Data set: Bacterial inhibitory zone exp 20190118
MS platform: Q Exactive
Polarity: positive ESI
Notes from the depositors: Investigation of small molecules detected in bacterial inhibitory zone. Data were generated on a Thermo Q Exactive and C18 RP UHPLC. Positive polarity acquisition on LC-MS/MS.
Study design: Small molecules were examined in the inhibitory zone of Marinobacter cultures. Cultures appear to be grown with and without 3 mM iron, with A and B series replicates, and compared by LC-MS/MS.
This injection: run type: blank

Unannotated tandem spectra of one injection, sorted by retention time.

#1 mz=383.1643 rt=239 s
(121.062, 37)
(123.042, 100)
(125.021, 23)
(137.057, 56)
(164.080, 13)
(177.089, 17)
(179.069, 17)
(181.084, 19)
(195.100, 17)
(197.079, 13)
(237.110, 17)
(253.105, 31)
(295.151, 13)
(383.159, 28)

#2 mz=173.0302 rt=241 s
(90.977, 8)
(99.003, 8)
(122.019, 47)
(132.004, 17)
(150.014, 100)
(173.030, 3)

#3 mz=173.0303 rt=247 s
(90.977, 8)
(99.003, 7)
(122.019, 44)
(132.004, 19)
(150.014, 100)
(173.030, 3)

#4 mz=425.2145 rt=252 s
(90.977, 23)
(123.042, 100)
(137.057, 31)
(179.069, 28)
(181.084, 33)
(193.084, 20)
(195.099, 17)
(220.934, 38)
(237.110, 76)
(277.140, 16)
(288.923, 17)
(295.151, 27)
(351.176, 19)
(425.211, 84)

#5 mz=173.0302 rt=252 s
(90.977, 8)
(99.003, 8)
(122.019, 46)
(132.004, 19)
(150.014, 100)
(173.030, 4)

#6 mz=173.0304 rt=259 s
(90.977, 11)
(99.003, 7)
(122.019, 45)
(132.004, 18)
(150.014, 100)
(173.030, 4)

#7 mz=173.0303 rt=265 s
(90.977, 9)
(99.003, 8)
(122.019, 47)
(132.004, 20)
(150.014, 100)
(173.030, 4)

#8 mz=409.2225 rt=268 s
(97.065, 9)
(123.042, 35)
(137.057, 9)
(177.089, 9)
(179.068, 15)
(179.104, 11)
(181.083, 14)
(193.084, 11)
(195.100, 6)
(221.115, 7)
(237.109, 23)
(277.142, 6)
(279.154, 6)
(409.220, 100)

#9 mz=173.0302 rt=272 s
(90.977, 11)
(99.003, 7)
(122.019, 49)
(132.004, 20)
(150.014, 100)
(173.030, 4)

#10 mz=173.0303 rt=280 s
(90.977, 13)
(99.003, 8)
(122.019, 47)
(132.004, 19)
(150.014, 100)
(173.030, 5)

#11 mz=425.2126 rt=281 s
(90.977, 36)
(123.042, 95)
(137.058, 35)
(177.089, 28)
(179.068, 18)
(181.084, 24)
(193.084, 17)
(195.099, 21)
(220.935, 23)
(235.131, 15)
(237.110, 83)
(288.923, 15)
(295.152, 22)
(425.210, 100)

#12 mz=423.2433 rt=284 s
(109.101, 3)
(121.063, 2)
(123.042, 13)
(123.081, 3)
(137.058, 4)
(179.069, 4)
(195.099, 10)
(229.144, 3)
(233.116, 2)
(237.111, 3)
(251.126, 10)
(293.137, 6)
(349.164, 3)
(423.238, 100)

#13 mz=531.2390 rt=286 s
(121.062, 19)
(123.042, 100)
(137.057, 79)
(151.073, 8)
(165.052, 6)
(179.068, 23)
(181.083, 7)
(193.084, 11)
(197.079, 19)
(211.094, 20)
(253.105, 8)
(271.117, 9)
(401.177, 6)
(531.243, 11)

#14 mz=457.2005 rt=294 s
(97.065, 7)
(121.063, 46)
(123.042, 88)
(123.081, 6)
(137.057, 100)
(164.081, 15)
(165.052, 13)
(179.068, 11)
(193.084, 15)
(197.078, 21)
(253.105, 11)
(267.121, 8)
(327.142, 11)
(457.205, 16)

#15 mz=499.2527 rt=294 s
(90.977, 29)
(123.042, 100)
(137.057, 43)
(158.964, 23)
(177.089, 21)
(179.068, 22)
(179.104, 32)
(181.084, 25)
(223.094, 25)
(226.951, 26)
(237.110, 30)
(309.168, 21)
(311.147, 18)
(499.248, 56)

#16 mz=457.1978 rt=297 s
(97.065, 12)
(121.062, 30)
(123.042, 96)
(123.080, 9)
(137.057, 100)
(164.081, 13)
(179.068, 16)
(195.100, 10)
(197.079, 30)
(237.110, 9)
(253.105, 11)
(267.120, 9)
(327.141, 14)
(457.202, 18)

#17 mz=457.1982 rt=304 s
(97.065, 14)
(121.062, 31)
(123.042, 100)
(123.080, 18)
(137.057, 89)
(164.081, 13)
(179.069, 16)
(181.084, 17)
(193.083, 14)
(195.100, 16)
(197.079, 35)
(267.121, 14)
(327.141, 15)
(457.198, 16)

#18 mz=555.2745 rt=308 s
(121.063, 15)
(123.042, 100)
(137.057, 53)
(177.089, 11)
(179.067, 18)
(181.083, 29)
(197.078, 15)
(237.110, 31)
(251.126, 13)
(253.105, 11)
(277.140, 10)
(295.151, 16)
(425.217, 13)
(555.278, 23)

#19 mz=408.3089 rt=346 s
(81.019, 100)
(89.060, 31)
(94.026, 40)
(97.065, 19)
(136.073, 13)
(150.089, 17)
(164.105, 16)
(178.120, 17)
(192.136, 16)
(195.123, 16)
(206.152, 16)
(221.175, 27)
(250.178, 97)
(266.173, 23)

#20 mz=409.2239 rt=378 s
(123.042, 32)
(137.057, 11)
(177.088, 12)
(179.068, 38)
(179.105, 15)
(181.083, 10)
(193.084, 13)
(195.099, 20)
(221.115, 11)
(223.095, 14)
(237.110, 71)
(291.157, 14)
(351.177, 26)
(409.224, 100)

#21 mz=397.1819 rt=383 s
(121.062, 8)
(123.042, 53)
(137.057, 16)
(177.088, 11)
(179.067, 11)
(181.082, 10)
(193.084, 26)
(207.100, 13)
(209.079, 98)
(223.094, 9)
(237.110, 49)
(267.121, 22)
(323.145, 9)
(397.180, 100)

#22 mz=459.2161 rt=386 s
(123.042, 100)
(137.058, 41)
(179.068, 17)
(181.084, 18)
(193.084, 16)
(197.079, 44)
(211.095, 18)
(237.110, 52)
(251.126, 15)
(255.121, 14)
(271.115, 14)
(311.146, 21)
(385.184, 21)
(459.216, 50)

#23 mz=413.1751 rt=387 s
(121.063, 16)
(123.042, 100)
(137.057, 31)
(179.068, 18)
(181.084, 13)
(193.084, 16)
(197.078, 14)
(209.079, 93)
(223.094, 49)
(237.110, 14)
(251.089, 18)
(253.104, 21)
(283.116, 49)
(413.169, 43)

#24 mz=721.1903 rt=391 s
(91.058, 14)
(123.041, 11)
(197.078, 4)
(239.076, 5)
(285.011, 4)
(287.008, 7)
(288.008, 5)
(302.058, 5)
(357.067, 6)
(358.069, 9)
(361.028, 5)
(364.025, 4)
(432.087, 5)
(721.184, 100)

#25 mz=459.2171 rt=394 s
(123.042, 100)
(137.058, 34)
(179.068, 17)
(181.083, 20)
(193.083, 20)
(195.100, 11)
(197.078, 32)
(211.094, 18)
(237.110, 38)
(251.126, 20)
(255.120, 12)
(271.114, 15)
(311.147, 16)
(459.216, 56)

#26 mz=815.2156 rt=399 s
(91.057, 77)
(123.042, 12)
(149.045, 15)
(167.056, 39)
(221.084, 14)
(225.043, 19)
(239.095, 42)
(281.050, 12)
(285.009, 51)
(299.062, 85)
(344.977, 13)
(355.070, 100)
(359.028, 22)
(415.037, 13)

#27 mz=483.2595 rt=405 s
(121.063, 18)
(123.042, 100)
(137.057, 33)
(179.068, 24)
(181.084, 29)
(193.084, 18)
(195.099, 34)
(209.078, 16)
(235.131, 17)
(237.110, 64)
(253.105, 14)
(295.152, 52)
(311.147, 16)
(483.257, 89)

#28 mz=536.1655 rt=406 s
(91.057, 7)
(149.045, 17)
(167.055, 23)
(221.084, 2)
(223.064, 4)
(225.043, 4)
(239.095, 8)
(281.051, 11)
(283.031, 5)
(299.062, 100)
(344.977, 15)
(359.029, 9)
(415.037, 13)
(503.108, 5)

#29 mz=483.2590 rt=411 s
(121.063, 16)
(123.042, 100)
(137.058, 22)
(179.069, 24)
(181.084, 27)
(193.083, 23)
(195.099, 38)
(209.079, 21)
(221.115, 16)
(223.094, 20)
(237.110, 79)
(251.126, 20)
(295.152, 50)
(483.258, 80)

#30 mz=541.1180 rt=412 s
(123.042, 24)
(137.058, 6)
(179.068, 4)
(181.084, 10)
(193.083, 6)
(195.100, 4)
(200.952, 40)
(237.110, 11)
(295.153, 7)
(301.059, 8)
(302.061, 10)
(336.928, 6)
(353.194, 4)
(541.121, 100)

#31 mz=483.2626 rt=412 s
(123.042, 100)
(137.057, 26)
(179.068, 22)
(181.083, 33)
(193.084, 26)
(195.100, 26)
(209.079, 21)
(235.130, 21)
(237.110, 63)
(251.125, 25)
(295.151, 45)
(311.147, 18)
(353.195, 19)
(483.259, 83)

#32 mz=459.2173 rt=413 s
(123.042, 100)
(137.057, 40)
(179.068, 14)
(181.084, 22)
(193.084, 13)
(195.099, 13)
(197.079, 40)
(211.093, 21)
(237.110, 35)
(251.126, 20)
(271.115, 13)
(311.147, 21)
(385.183, 17)
(459.218, 54)

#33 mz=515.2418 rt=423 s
(123.042, 100)
(137.058, 59)
(175.034, 13)
(179.068, 20)
(181.084, 23)
(193.084, 20)
(195.100, 17)
(197.079, 28)
(237.110, 36)
(251.126, 11)
(253.106, 10)
(311.147, 16)
(325.162, 12)
(385.183, 15)

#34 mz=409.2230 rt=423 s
(123.042, 32)
(137.057, 12)
(177.089, 13)
(179.068, 33)
(179.104, 14)
(181.085, 9)
(193.084, 12)
(195.100, 19)
(205.046, 10)
(223.095, 10)
(237.110, 73)
(291.158, 10)
(351.178, 24)
(409.223, 100)

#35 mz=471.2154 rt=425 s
(123.042, 100)
(137.058, 31)
(181.083, 27)
(193.084, 36)
(197.079, 22)
(209.079, 64)
(211.094, 15)
(223.094, 13)
(237.110, 33)
(251.125, 19)
(267.120, 15)
(283.115, 17)
(311.146, 16)
(471.215, 77)

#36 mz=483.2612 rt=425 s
(121.062, 17)
(123.042, 100)
(137.057, 41)
(179.068, 26)
(181.083, 34)
(193.084, 21)
(195.099, 30)
(209.078, 18)
(235.130, 15)
(237.110, 78)
(251.126, 18)
(295.152, 44)
(353.194, 18)
(483.259, 90)

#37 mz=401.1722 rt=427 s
(97.065, 10)
(121.062, 11)
(123.042, 100)
(137.057, 56)
(179.068, 10)
(181.084, 11)
(193.083, 8)
(197.079, 40)
(211.094, 30)
(237.110, 10)
(253.103, 14)
(271.115, 27)
(327.142, 12)
(401.172, 39)

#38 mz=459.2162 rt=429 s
(97.065, 15)
(123.042, 100)
(137.057, 45)
(179.067, 19)
(181.084, 15)
(193.084, 22)
(197.078, 36)
(211.094, 14)
(237.110, 33)
(251.125, 13)
(269.136, 14)
(311.146, 23)
(385.183, 13)
(459.215, 49)

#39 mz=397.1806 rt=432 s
(121.062, 11)
(123.042, 50)
(137.058, 15)
(177.088, 10)
(179.068, 15)
(181.082, 9)
(193.084, 30)
(207.099, 19)
(209.078, 94)
(223.093, 8)
(237.110, 54)
(267.121, 24)
(323.147, 14)
(397.180, 100)

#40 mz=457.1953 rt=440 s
(121.062, 22)
(123.042, 100)
(137.057, 61)
(179.068, 16)
(181.084, 16)
(193.083, 18)
(195.099, 14)
(197.079, 23)
(209.079, 9)
(237.111, 18)
(253.105, 13)
(267.120, 11)
(295.152, 11)
(327.142, 12)

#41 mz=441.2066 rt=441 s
(121.063, 17)
(123.042, 100)
(137.057, 40)
(179.068, 22)
(181.083, 24)
(193.084, 28)
(197.078, 17)
(235.131, 12)
(237.110, 53)
(251.125, 35)
(253.105, 17)
(295.152, 12)
(311.147, 32)
(441.202, 55)

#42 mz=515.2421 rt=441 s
(123.042, 100)
(137.057, 54)
(175.034, 20)
(179.068, 20)
(181.083, 26)
(193.083, 15)
(195.099, 18)
(197.078, 28)
(211.094, 12)
(237.110, 49)
(253.105, 13)
(325.163, 14)
(385.183, 17)
(515.239, 33)

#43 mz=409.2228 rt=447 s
(123.042, 37)
(137.058, 15)
(177.089, 17)
(179.068, 41)
(179.104, 13)
(181.084, 11)
(193.084, 11)
(195.099, 20)
(205.046, 12)
(223.093, 14)
(237.110, 84)
(291.157, 11)
(351.178, 28)
(409.222, 100)

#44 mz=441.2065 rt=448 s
(121.062, 14)
(123.042, 100)
(137.057, 33)
(179.068, 20)
(181.084, 18)
(193.084, 22)
(195.099, 15)
(197.079, 19)
(237.110, 45)
(251.126, 30)
(253.105, 16)
(311.147, 28)
(367.173, 14)
(441.201, 52)

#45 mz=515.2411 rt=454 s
(121.062, 14)
(123.042, 100)
(137.057, 51)
(175.035, 21)
(179.068, 13)
(181.084, 22)
(193.084, 18)
(195.099, 15)
(197.078, 30)
(211.094, 12)
(237.110, 28)
(251.125, 14)
(311.146, 14)
(385.184, 17)

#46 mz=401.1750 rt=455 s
(121.062, 14)
(123.042, 100)
(125.021, 11)
(137.057, 52)
(179.068, 20)
(181.084, 10)
(195.099, 9)
(197.078, 48)
(211.094, 26)
(237.109, 9)
(253.105, 12)
(271.115, 28)
(327.142, 12)
(401.170, 36)

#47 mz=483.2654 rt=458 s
(121.062, 22)
(123.042, 100)
(137.057, 36)
(179.068, 25)
(181.083, 31)
(193.084, 22)
(195.099, 35)
(197.078, 16)
(223.094, 19)
(235.131, 19)
(237.110, 78)
(251.124, 27)
(295.151, 61)
(483.259, 88)

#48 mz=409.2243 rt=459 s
(123.042, 32)
(177.089, 8)
(179.068, 33)
(179.105, 12)
(181.084, 11)
(193.084, 12)
(195.100, 14)
(221.116, 9)
(223.093, 14)
(237.110, 70)
(279.158, 8)
(291.156, 11)
(351.178, 17)
(409.223, 100)

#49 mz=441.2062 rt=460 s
(121.063, 12)
(123.042, 100)
(137.057, 37)
(179.068, 21)
(181.084, 19)
(193.083, 21)
(195.099, 15)
(197.078, 18)
(235.130, 11)
(237.110, 40)
(251.125, 30)
(253.104, 15)
(311.147, 30)
(441.201, 53)

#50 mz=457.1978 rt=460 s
(121.062, 21)
(123.042, 100)
(137.057, 73)
(179.069, 18)
(181.083, 16)
(193.084, 14)
(195.099, 12)
(197.079, 22)
(209.079, 10)
(237.110, 18)
(253.105, 13)
(267.121, 14)
(295.152, 9)
(457.196, 12)

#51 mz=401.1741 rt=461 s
(90.977, 14)
(121.063, 10)
(123.042, 100)
(137.057, 56)
(165.052, 9)
(179.068, 19)
(195.100, 14)
(197.078, 39)
(211.094, 28)
(237.110, 10)
(253.105, 16)
(271.115, 28)
(327.141, 12)
(401.172, 36)

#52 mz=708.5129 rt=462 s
(200.952, 8)
(327.080, 6)
(336.926, 2)
(383.141, 25)
(439.203, 53)
(495.266, 100)
(551.328, 57)
(607.391, 57)
(663.454, 51)

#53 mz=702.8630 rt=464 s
(90.977, 36)
(158.964, 52)
(226.952, 100)
(294.939, 6)
(362.926, 21)
(430.914, 6)

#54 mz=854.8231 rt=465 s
(90.977, 25)
(158.964, 24)
(174.953, 100)
(200.952, 62)
(226.952, 36)
(242.941, 27)
(310.928, 71)
(336.927, 5)
(362.926, 4)
(378.916, 42)
(446.903, 22)
(514.890, 18)
(582.876, 6)
(828.913, 6)

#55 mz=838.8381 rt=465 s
(90.977, 28)
(158.964, 42)
(226.952, 100)
(294.938, 5)
(362.927, 26)
(430.914, 20)
(498.903, 3)

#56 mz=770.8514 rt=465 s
(90.977, 35)
(158.964, 48)
(226.952, 100)
(294.939, 6)
(362.926, 26)
(430.914, 14)

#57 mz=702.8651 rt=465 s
(90.977, 34)
(158.964, 48)
(226.952, 100)
(294.939, 6)
(362.926, 22)
(430.914, 6)

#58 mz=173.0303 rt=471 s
(90.977, 4)
(99.003, 7)
(122.019, 49)
(132.004, 20)
(149.941, 2)
(150.014, 100)
(173.030, 4)

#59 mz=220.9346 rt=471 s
(90.977, 100)
(113.963, 2)
(163.073, 2)
(198.018, 18)

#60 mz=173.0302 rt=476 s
(99.003, 8)
(122.019, 49)
(132.004, 20)
(149.941, 3)
(150.014, 100)
(173.030, 3)
